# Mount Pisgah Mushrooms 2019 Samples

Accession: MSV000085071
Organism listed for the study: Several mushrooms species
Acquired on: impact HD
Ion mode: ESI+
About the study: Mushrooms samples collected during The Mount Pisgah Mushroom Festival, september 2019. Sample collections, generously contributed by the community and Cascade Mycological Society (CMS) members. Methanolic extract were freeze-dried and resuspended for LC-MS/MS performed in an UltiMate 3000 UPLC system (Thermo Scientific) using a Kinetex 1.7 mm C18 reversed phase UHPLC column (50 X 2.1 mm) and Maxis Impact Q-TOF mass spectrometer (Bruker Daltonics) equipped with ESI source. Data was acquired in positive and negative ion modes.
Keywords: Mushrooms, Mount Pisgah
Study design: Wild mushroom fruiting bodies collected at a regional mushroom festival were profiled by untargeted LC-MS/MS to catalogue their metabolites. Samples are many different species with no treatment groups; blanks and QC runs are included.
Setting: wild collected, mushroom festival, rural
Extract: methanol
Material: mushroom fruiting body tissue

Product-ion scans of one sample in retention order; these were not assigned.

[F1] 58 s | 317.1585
idx  Product m/z  RA
1  84.0144  12
2  84.9974  8
3  96.0155  26
4  107.0591  10
5  114.0278  25
6  124.0120  10
7  125.0698  7
8  130.0242  40
9  135.0562  27
10  142.0255  24
11  152.0477  6
12  153.0685  17
13  170.0954  8
14  188.1071  6
15  189.1159  6
16  190.1030  100
17  208.1142  29
18  218.1001  18
19  226.1325  8
20  236.1128  66
21  237.1149  10
22  254.1230  15

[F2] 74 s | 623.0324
idx  Product m/z  RA
1  289.9286  5
2  331.9424  9
3  351.9505  7
4  373.9554  4
5  393.9624  19
6  395.9593  4
7  413.9692  12
8  415.9655  11
9  416.9539  4
10  455.9814  16
11  457.9739  4
12  475.9875  20
13  477.9842  32
14  478.9897  4
15  540.0042  86
16  541.0078  10
17  558.0165  26
18  623.0319  100

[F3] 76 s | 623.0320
idx  Product m/z  RA
1  289.9307  4
2  331.9440  8
3  351.9500  6
4  373.9561  4
5  393.9622  18
6  395.9583  5
7  413.9681  10
8  415.9660  11
9  455.9819  14
10  457.9796  5
11  475.9889  18
12  477.9850  28
13  540.0031  89
14  541.0065  10
15  558.0165  26
16  559.0183  4
17  623.0312  100

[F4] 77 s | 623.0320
idx  Product m/z  RA
1  269.9222  4
2  289.9306  4
3  331.9432  11
4  393.9638  16
5  413.9689  12
6  415.9655  10
7  455.9819  18
8  475.9883  16
9  477.9857  28
10  540.0038  80
11  541.0072  10
12  558.0147  22
13  623.0322  100

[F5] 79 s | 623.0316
idx  Product m/z  RA
1  289.9291  6
2  331.9422  7
3  351.9511  5
4  353.9473  5
5  393.9625  17
6  413.9698  11
7  415.9666  10
8  455.9819  16
9  457.9750  5
10  475.9884  17
11  477.9856  29
12  540.0032  78
13  541.0078  11
14  558.0162  26
15  623.0315  100

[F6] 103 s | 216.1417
idx  Product m/z  RA
1  86.0680  7
2  100.0836  7
3  114.0643  16
4  128.0821  15
5  130.9771  11
6  170.0781  7
7  170.1321  100
8  177.9159  5

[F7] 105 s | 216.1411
idx  Product m/z  RA
1  67.0210  5
2  84.9313  5
3  86.0650  6
4  96.0508  6
5  114.0633  18
6  128.0807  18
7  129.0454  5
8  130.9780  7
9  152.1223  7
10  170.1325  100
11  171.1337  6

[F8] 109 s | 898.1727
idx  Product m/z  RA
1  134.9768  12
2  275.1078  5
3  277.1278  91
4  278.1316  9
5  279.1816  9
6  295.1415  6
7  644.0093  100
8  645.0144  12

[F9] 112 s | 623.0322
idx  Product m/z  RA
1  289.9315  5
2  331.9418  9
3  351.9511  4
4  393.9631  17
5  413.9734  9
6  415.9634  8
7  455.9839  13
8  457.9796  5
9  475.9891  17
10  477.9848  29
11  540.0031  78
12  541.0061  8
13  558.0141  23
14  623.0315  100

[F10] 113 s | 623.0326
idx  Product m/z  RA
1  289.9304  5
2  331.9456  6
3  333.9365  4
4  351.9509  6
5  393.9628  16
6  413.9712  13
7  415.9663  11
8  455.9809  15
9  457.9762  4
10  475.9916  14
11  477.9847  32
12  540.0038  83
13  541.0078  8
14  558.0137  30
15  623.0322  100

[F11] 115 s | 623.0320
idx  Product m/z  RA
1  289.9287  8
2  331.9428  11
3  351.9507  8
4  393.9627  17
5  413.9695  12
6  415.9651  12
7  455.9831  14
8  457.9805  5
9  475.9902  17
10  477.9847  34
11  540.0028  87
12  541.0067  9
13  558.0139  29
14  623.0317  100

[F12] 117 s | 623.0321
idx  Product m/z  RA
1  331.9426  8
2  351.9494  5
3  393.9622  16
4  413.9676  14
5  415.9654  12
6  455.9824  15
7  475.9895  20
8  477.9846  32
9  540.0046  82
10  541.0065  10
11  558.0162  23
12  623.0322  100

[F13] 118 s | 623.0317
idx  Product m/z  RA
1  289.9303  7
2  329.9482  4
3  331.9421  7
4  351.9499  7
5  353.9477  5
6  393.9641  15
7  413.9680  10
8  415.9652  8
9  455.9834  13
10  475.9886  16
11  477.9851  28
12  540.0043  81
13  541.0036  8
14  558.0143  25
15  623.0319  100

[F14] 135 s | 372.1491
idx  Product m/z  RA
1  96.0369  4
2  102.0268  6
3  112.9915  6
4  113.9970  12
5  115.0046  21
6  154.0205  28
7  155.0266  35
8  156.0342  7
9  267.0989  16
10  285.1129  100
11  286.1161  15
12  287.1052  6
13  308.1333  7
14  326.1388  38
15  327.1493  6
16  328.1393  4
17  372.1513  41

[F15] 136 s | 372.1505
idx  Product m/z  RA
1  95.0327  3
2  112.9900  3
3  113.9966  14
4  115.0057  17
5  138.0015  3
6  154.0216  27
7  155.0285  32
8  156.0337  4
9  252.9894  4
10  267.1026  15
11  285.1135  100
12  286.1161  13
13  287.1216  3
14  308.1319  3
15  326.1411  35
16  327.1432  4
17  328.1478  5
18  372.1505  25

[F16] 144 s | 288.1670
idx  Product m/z  RA
1  72.0476  3
2  82.0339  4
3  93.0401  3
4  96.0542  2
5  109.0736  3
6  110.0703  3
7  122.0706  2
8  124.0886  2
9  125.0685  2
10  152.0832  8
11  153.0692  3
12  178.1390  6
13  196.1518  3
14  206.1345  11
15  207.1379  3
16  214.1595  3
17  224.1472  82
18  225.1500  7
19  242.1585  100
20  243.1623  9
21  288.1660  3

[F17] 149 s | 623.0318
idx  Product m/z  RA
1  289.9287  6
2  290.9158  4
3  291.9257  6
4  331.9460  11
5  333.9347  4
6  351.9496  9
7  353.9442  5
8  391.9680  4
9  393.9615  18
10  395.9578  5
11  413.9695  11
12  415.9655  10
13  455.9825  14
14  457.9799  6
15  475.9885  25
16  477.9839  29
17  540.0035  93
18  541.0041  9
19  558.0151  31
20  559.0197  4
21  623.0310  100

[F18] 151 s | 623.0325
idx  Product m/z  RA
1  289.9294  4
2  331.9422  8
3  351.9503  6
4  393.9629  17
5  395.9561  5
6  413.9703  10
7  415.9643  9
8  455.9811  16
9  457.9812  5
10  475.9894  18
11  477.9853  32
12  478.9820  5
13  540.0039  83
14  541.0074  10
15  558.0158  25
16  623.0311  100

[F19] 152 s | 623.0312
idx  Product m/z  RA
1  125.9654  5
2  289.9306  6
3  290.9134  4
4  329.9477  5
5  331.9448  12
6  333.9380  5
7  351.9500  8
8  353.9471  5
9  391.9675  4
10  393.9620  23
11  395.9581  4
12  413.9669  13
13  415.9646  10
14  455.9813  21
15  457.9755  6
16  475.9891  23
17  477.9846  36
18  478.9830  5
19  540.0037  99
20  541.0047  10
21  558.0146  31
22  623.0319  100

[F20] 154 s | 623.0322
idx  Product m/z  RA
1  269.9245  4
2  289.9299  5
3  291.9272  5
4  331.9429  9
5  333.9424  4
6  351.9505  10
7  373.9558  4
8  393.9634  24
9  413.9711  15
10  415.9659  12
11  455.9836  15
12  457.9769  6
13  475.9879  19
14  477.9852  40
15  478.9863  5
16  540.0037  87
17  541.0042  9
18  558.0150  33
19  623.0325  100

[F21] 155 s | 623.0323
idx  Product m/z  RA
1  287.9316  4
2  289.9293  5
3  290.9138  5
4  291.9280  4
5  331.9441  9
6  351.9512  6
7  353.9437  6
8  393.9634  19
9  413.9694  12
10  415.9660  11
11  455.9832  20
12  457.9794  5
13  475.9897  19
14  477.9839  30
15  540.0038  92
16  541.0045  11
17  558.0142  25
18  623.0320  100

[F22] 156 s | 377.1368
idx  Product m/z  RA
1  172.0657  15
2  173.0683  4
3  198.0477  2
4  200.0629  5
5  216.0582  9
6  243.0712  100
7  244.0737  14
8  359.1235  4
9  377.1372  30

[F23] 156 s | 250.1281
idx  Product m/z  RA
1  77.0058  4
2  91.0250  8
3  103.0250  11
4  105.0414  11
5  117.0433  4
6  118.0383  14
7  119.0466  57
8  120.0543  41
9  129.0444  4
10  130.0407  23
11  132.0541  5
12  134.0704  4
13  143.0512  4
14  144.0567  8
15  145.0615  3
16  156.0585  8
17  157.0678  6
18  176.1227  6
19  186.1071  47
20  187.1107  4
21  204.1200  100
22  205.1232  13

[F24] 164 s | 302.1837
idx  Product m/z  RA
1  86.0656  4
2  107.0577  2
3  109.0741  9
4  136.0865  4
5  152.0834  8
6  153.0684  5
7  164.0841  3
8  170.0957  14
9  182.0974  2
10  188.1090  3
11  192.1531  2
12  195.0126  4
13  213.0246  10
14  220.1527  4
15  231.0367  12
16  238.1634  45
17  239.1662  4
18  249.0492  6
19  256.1750  100
20  257.1792  12
21  258.1743  5
22  284.1870  3

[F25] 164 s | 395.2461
idx  Product m/z  RA
1  84.0504  11
2  197.0584  5
3  219.0421  100
4  220.0435  8
5  223.0760  5
6  225.1053  9
7  231.0374  7
8  237.0536  11
9  248.1519  6
10  249.0490  6
11  309.1189  11
12  311.1312  15
13  314.2013  9
14  327.1276  6
15  329.1484  5
16  337.1088  6
17  355.1239  32
18  356.1281  12
19  359.2207  11
20  377.2348  20
21  380.1740  5
22  395.2489  27

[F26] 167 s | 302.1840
idx  Product m/z  RA
1  86.0651  4
2  107.0575  4
3  109.0735  8
4  124.0859  3
5  125.0700  4
6  135.0552  4
7  136.0876  11
8  150.1057  4
9  152.0836  10
10  153.0681  10
11  164.0845  12
12  178.1018  7
13  182.0960  7
14  190.1024  10
15  196.1135  6
16  214.1266  3
17  220.1520  5
18  236.1122  4
19  238.1634  48
20  239.1662  7
21  256.1753  100
22  257.1777  13

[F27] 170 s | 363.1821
idx  Product m/z  RA
1  108.0172  5
2  109.0736  4
3  124.0116  4
4  136.0518  4
5  149.0485  5
6  165.0479  6
7  192.0485  8
8  193.0403  100
9  194.0440  15
10  195.0604  4
11  207.0573  8
12  211.0511  6
13  214.1404  7
14  221.0367  6
15  232.1510  5
16  299.1625  5
17  317.1751  5
18  327.1609  8
19  345.1712  19
20  346.1717  7
21  361.2000  7
22  363.1799  27

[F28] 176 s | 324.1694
idx  Product m/z  RA
1  96.9997  7
2  110.0322  7
3  126.0299  6
4  138.0299  6
5  154.0266  100
6  173.1086  6
7  175.1279  10
8  182.0238  13
9  185.1124  11
10  187.1275  20
11  203.1222  8
12  213.1061  6
13  214.1405  10
14  232.1512  18
15  242.1388  43
16  243.1412  6
17  260.1501  57
18  261.1515  8
19  278.1606  10
20  288.1461  18
21  306.1568  15
22  324.1696  21

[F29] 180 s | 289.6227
idx  Product m/z  RA
1  88.0099  66
2  114.0272  6
3  127.0059  30
4  130.0247  44
5  142.0258  8
6  145.0404  7
7  148.0535  6
8  150.0324  7
9  159.0938  8
10  163.1270  8
11  168.0421  8
12  173.1109  100
13  174.1139  11
14  175.1268  8
15  190.1389  8
16  191.1238  24
17  201.1081  33
18  218.1355  21
19  219.1213  8
20  236.1492  8
21  256.1543  11
22  284.1508  14

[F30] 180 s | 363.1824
idx  Product m/z  RA
1  109.0736  6
2  123.0883  6
3  124.0111  7
4  130.0301  7
5  149.0462  5
6  150.0319  5
7  161.1103  7
8  165.0442  8
9  167.0593  5
10  173.1095  9
11  193.0405  100
12  194.0456  12
13  195.0607  4
14  221.0365  5
15  233.0495  5
16  239.0502  6
17  301.1797  5
18  317.1721  6
19  319.1868  8
20  327.1630  6
21  345.1697  23
22  363.1797  14
